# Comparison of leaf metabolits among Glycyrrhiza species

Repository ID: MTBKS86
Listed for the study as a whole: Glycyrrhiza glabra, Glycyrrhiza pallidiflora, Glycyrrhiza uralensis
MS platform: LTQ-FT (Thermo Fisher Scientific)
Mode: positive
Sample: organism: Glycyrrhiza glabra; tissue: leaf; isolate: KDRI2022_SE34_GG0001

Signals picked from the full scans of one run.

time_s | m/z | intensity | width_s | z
1368 | 403.158 | 3.3e4 | 10 | -
1368 | 583.166 | 2.8e4 | 12 | 1
1373 | 386.596 | 3.6e4 | 14 | -
1374 | 795.182 | 7.7e4 | 17 | 1
1374 | 387.098 | 4.1e4 | 14 | -
1376 | 795.155 | 8.3e4 | 14 | 1
1376 | 584.140 | 7.9e4 | 10 | 2
1376 | 386.597 | 7.0e4 | 8 | 2
1376 | 792.188 | 5.1e4 | 10 | 2
1376 | 387.109 | 5.1e4 | 12 | -
1376 | 426.597 | 4.0e4 | 12 | 2
1376 | 386.608 | 3.9e4 | 17 | 1
1376 | 386.612 | 2.7e4 | 17 | 2
1378 | 235.181 | 1.1e5 | 35 | -
1378 | 1151.307 | 5.3e4 | 12 | 1
1378 | 386.604 | 3.7e4 | 12 | 1
1378 | 1129.325 | 2.7e4 | 13 | -
1378 | 970.244 | 2.7e4 | 8 | -
1378 | 762.195 | 2.6e4 | 10 | 2
1380 | 727.209 | 2.6e4 | 14 | 1
1384 | 379.100 | 5.5e4 | 13 | 1
1384 | 735.211 | 3.3e4 | 12 | -
1384 | 441.071 | 3.1e4 | 15 | -
1384 | 713.229 | 2.9e4 | 12 | -
1387 | 627.156 | 8.8e4 | 15 | 1
1387 | 377.042 | 3.8e4 | 30 | 1
1387 | 721.167 | 2.9e4 | 8 | -
1387 | 588.229 | 2.7e4 | 10 | 1
1390 | 376.162 | 6.7e4 | 5 | 1
1391 | 645.252 | 5.3e4 | 12 | 1
1392 | 376.160 | 1.1e5 | 8 | 1
1392 | 381.116 | 1.1e5 | 16 | 1
1392 | 702.261 | 9.8e4 | 10 | 1
1392 | 707.216 | 8.9e4 | 11 | 1
1392 | 319.151 | 5.2e4 | 12 | 1
1392 | 350.093 | 4.4e4 | 19 | -
1392 | 922.278 | 3.5e4 | 12 | 1
1394 | 414.197 | 1.2e5 | 8 | 1
1394 | 740.298 | 4.1e4 | 11 | 1
1394 | 419.141 | 3.2e4 | 9 | -
1394 | 419.148 | 2.8e4 | 12 | -
1398 | 670.235 | 1.3e5 | 12 | 1
1398 | 344.126 | 8.9e4 | 18 | 1
1398 | 344.131 | 6.4e4 | 16 | 1
1398 | 935.382 | 2.7e4 | 18 | 1
1399 | 675.190 | 1.3e5 | 11 | 1
1399 | 349.081 | 8.4e4 | 18 | 1
1399 | 349.086 | 6.4e4 | 16 | -
1399 | 691.156 | 5.7e4 | 8 | 1
1399 | 509.131 | 4.7e4 | 9 | 2
1399 | 1017.256 | 4.2e4 | 8 | 1
1399 | 346.081 | 4.2e4 | 7 | 2
1399 | 672.181 | 3.3e4 | 5 | -
1399 | 697.172 | 3.0e4 | 9 | -
1399 | 675.160 | 2.7e4 | 12 | 1
1405 | 542.169 | 2.8e4 | 11 | 1
1410 | 235.181 | 1.1e5 | 33 | 1
1410 | 380.032 | 5.1e4 | 29 | -
1410 | 728.234 | 4.7e4 | 13 | 1
1410 | 597.158 | 3.4e4 | 13 | 1
1410 | 889.197 | 3.0e4 | 22 | 1
1412 | 867.198 | 4.0e4 | 24 | -
1413 | 409.074 | 2.6e4 | 12 | -
1415 | 633.143 | 9.3e4 | 12 | 1
1415 | 611.136 | 7.1e4 | 10 | 1
1416 | 803.225 | 4.3e4 | 10 | 1
1418 | 235.181 | 8.0e4 | 6 | -
1421 | 433.122 | 6.4e4 | 13 | 1
1421 | 433.130 | 4.3e4 | 18 | -
1421 | 455.102 | 3.8e4 | 13 | 1
1422 | 867.215 | 1.4e5 | 26 | 1
1422 | 308.001 | 5.5e4 | 13 | 1
1422 | 481.132 | 5.5e4 | 14 | -
1422 | 867.165 | 3.6e4 | 26 | 1
1424 | 406.207 | 2.9e4 | 9 | -
1426 | 529.250 | 1.3e5 | 12 | 1
1426 | 287.110 | 1.1e5 | 15 | 1
1426 | 476.177 | 8.1e4 | 16 | -
1426 | 373.113 | 3.5e4 | 10 | -
1426 | 287.104 | 3.4e4 | 17 | 1
1426 | 777.250 | 3.2e4 | 11 | 1
1426 | 287.108 | 2.6e4 | 13 | -
1428 | 282.155 | 4.7e4 | 15 | -
1428 | 416.162 | 3.8e4 | 10 | -
1428 | 1155.278 | 3.0e4 | 18 | 1
1431 | 411.163 | 6.3e4 | 15 | 1
1431 | 406.207 | 6.0e4 | 11 | 1
1431 | 869.271 | 4.9e4 | 13 | 1
1431 | 575.181 | 3.7e4 | 9 | -
1433 | 779.202 | 8.6e4 | 11 | 1
1435 | 757.181 | 1.1e5 | 11 | 1
1435 | 757.205 | 8.5e4 | 11 | 1
1435 | 1182.352 | 6.0e4 | 20 | -
1435 | 565.134 | 4.5e4 | 19 | 1
1435 | 308.001 | 4.3e4 | 25 | -
1437 | 425.142 | 1.2e5 | 11 | 1
1437 | 1007.302 | 9.0e4 | 11 | 1
1437 | 1002.347 | 8.3e4 | 11 | 1
1437 | 420.175 | 4.5e4 | 11 | -
1437 | 291.586 | 3.0e4 | 27 | -
1439 | 377.042 | 3.0e4 | 18 | -
1440 | 583.157 | 1.3e5 | 26 | -
1440 | 1187.308 | 1.1e5 | 16 | 1
1440 | 659.253 | 6.2e4 | 14 | 1
1440 | 291.577 | 5.2e4 | 20 | -
1440 | 693.240 | 2.7e4 | 9 | -
1442 | 605.124 | 8.2e4 | 24 | 1
1442 | 654.297 | 7.6e4 | 14 | 1
1442 | 291.583 | 5.8e4 | 24 | -
1442 | 605.139 | 4.9e4 | 21 | 1
1442 | 961.224 | 3.2e4 | 20 | 1
1442 | 1183.355 | 2.8e4 | 18 | -
1444 | 291.080 | 5.7e4 | 8 | -
1447 | 291.084 | 4.7e4 | 17 | 1
1449 | 645.182 | 3.1e4 | 8 | -
1449 | 291.089 | 3.0e4 | 15 | -
1450 | 291.080 | 7.1e4 | 11 | 1
1450 | 786.334 | 4.2e4 | 12 | -
1452 | 409.111 | 2.8e4 | 7 | 1
1454 | 373.184 | 5.7e4 | 11 | -
1456 | 374.108 | 4.0e4 | 11 | -
1456 | 735.139 | 3.2e4 | 13 | 1
1456 | 379.064 | 3.1e4 | 32 | -
1456 | 869.270 | 3.0e4 | 12 | -
1456 | 555.208 | 3.0e4 | 8 | -
1456 | 404.155 | 2.5e4 | 15 | -
1458 | 411.162 | 1.1e5 | 10 | 1
1458 | 659.150 | 2.6e4 | 18 | -
1460 | 478.189 | 4.0e4 | 8 | 2
1460 | 643.185 | 3.3e4 | 16 | -
1462 | 416.162 | 1.1e5 | 12 | 2
1462 | 548.223 | 1.0e5 | 11 | 2
1462 | 282.155 | 8.5e4 | 12 | -
1462 | 287.104 | 6.3e4 | 14 | 1
1462 | 613.202 | 5.9e4 | 12 | 1
1462 | 867.215 | 4.6e4 | 14 | 1
1462 | 521.284 | 4.3e4 | 16 | 1
1462 | 610.250 | 4.2e4 | 9 | -
1462 | 287.108 | 4.0e4 | 14 | -
1462 | 406.196 | 3.9e4 | 12 | -
1462 | 328.137 | 3.4e4 | 8 | -
1462 | 594.200 | 3.2e4 | 12 | -
1462 | 287.113 | 2.8e4 | 14 | -
1462 | 691.249 | 2.7e4 | 12 | -
1462 | 546.276 | 2.6e4 | 10 | -
1464 | 1123.679 | 8.3e4 | 44 | 1
1464 | 380.032 | 5.4e4 | 27 | -
1464 | 411.151 | 4.1e4 | 12 | 1
1464 | 377.042 | 3.9e4 | 20 | -
1464 | 506.187 | 2.8e4 | 16 | -
1464 | 411.158 | 2.6e4 | 12 | -
1466 | 595.145 | 6.5e4 | 24 | 1
1466 | 389.178 | 4.9e4 | 12 | -
1466 | 349.089 | 3.0e4 | 10 | -
1466 | 367.196 | 3.0e4 | 8 | -
1468 | 384.223 | 6.8e4 | 12 | 1
1468 | 389.179 | 3.9e4 | 12 | -
1470 | 422.196 | 8.9e4 | 9 | 1
1470 | 420.180 | 8.4e4 | 10 | -
1470 | 349.090 | 3.0e4 | 8 | -
1472 | 530.147 | 3.2e4 | 8 | 2
1472 | 418.599 | 3.0e4 | 8 | 2
1474 | 779.187 | 9.2e4 | 12 | 1
1474 | 378.600 | 7.9e4 | 10 | -
1474 | 378.605 | 4.9e4 | 14 | 2
1476 | 235.181 | 1.0e5 | 40 | 1
1476 | 786.334 | 8.8e4 | 20 | 1
1476 | 779.161 | 7.9e4 | 10 | 1
1476 | 378.610 | 7.3e4 | 8 | -
1476 | 418.600 | 6.8e4 | 6 | 2
1476 | 776.193 | 6.0e4 | 8 | 2
1476 | 308.001 | 4.9e4 | 19 | -
1476 | 378.608 | 4.3e4 | 14 | 2
1476 | 378.615 | 3.4e4 | 10 | 2
1476 | 378.593 | 3.1e4 | 10 | -
1477 | 533.142 | 2.8e4 | 8 | -
1481 | 595.166 | 1.4e5 | 11 | 1
1481 | 235.181 | 8.9e4 | 9 | -
1481 | 612.193 | 5.2e4 | 11 | 1
1481 | 617.148 | 4.7e4 | 11 | 1
1483 | 420.180 | 1.2e5 | 16 | 1
1483 | 735.211 | 5.1e4 | 15 | 1
1483 | 374.135 | 4.5e4 | 19 | 1
1483 | 379.090 | 3.9e4 | 15 | -
1483 | 563.210 | 3.6e4 | 7 | -
1483 | 379.097 | 2.9e4 | 23 | -
1485 | 411.163 | 5.1e4 | 7 | -
1485 | 730.256 | 5.0e4 | 15 | 1
1485 | 611.161 | 3.8e4 | 19 | 1
1485 | 406.207 | 3.2e4 | 7 | -
1487 | 685.186 | 5.8e4 | 14 | 1
1488 | 235.181 | 8.9e4 | 10 | -
1488 | 329.075 | 7.6e4 | 9 | -
1488 | 680.231 | 4.3e4 | 12 | 1
1488 | 377.042 | 3.9e4 | 38 | -
1488 | 308.096 | 2.7e4 | 10 | -
1489 | 787.230 | 1.0e5 | 10 | 1
1489 | 420.181 | 8.5e4 | 15 | -
1489 | 787.189 | 2.7e4 | 10 | -
1491 | 309.999 | 2.7e4 | 5 | -
